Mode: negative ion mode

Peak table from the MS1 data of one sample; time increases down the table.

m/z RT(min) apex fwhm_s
1048.777 17.49 3.0e1 6
705.448 17.49 2.4e1 5
1309.931 17.49 2.0e1 6
1001.241 17.49 1.4e1 4
571.367 17.49 1.3e1 3
944.686 17.49 1.2e1 5
222.839 17.49 1.1e1 4
684.495 17.50 6.2e1 10
1143.866 17.50 4.2e1 9
1136.842 17.50 4.2e1 4
887.656 17.50 4.0e1 4
1063.776 17.50 3.0e1 5
889.696 17.50 2.6e1 4
1240.938 17.50 2.8e1 5
1181.812 17.50 2.2e1 3
1012.787 17.50 1.9e1 3
718.934 17.50 1.7e1 7
1343.925 17.50 1.5e1 5
903.665 17.51 4.4e1 11
1296.938 17.51 3.5e1 4
1177.870 17.51 2.6e1 8
1077.780 17.51 2.4e1 5
1112.778 17.51 2.0e1 4
486.276 17.51 1.8e1 7
1267.896 17.52 3.6e1 2
1339.003 17.52 2.8e1 9
201.863 17.52 1.9e1 6
101.931 17.53 4.5e1 5
136.890 17.53 4.2e1 10
1225.902 17.53 2.8e1 3
1062.811 17.53 2.5e1 4
1153.833 17.53 2.2e1 7
1017.789 17.53 1.8e1 4
859.590 17.54 4.2e1 4
1104.822 17.54 3.4e1 2
1284.940 17.54 2.8e1 5
1099.822 17.54 2.5e1 8
1146.887 17.54 2.4e1 7
1174.876 17.54 1.7e1 10
325.184 17.54 1.6e1 4
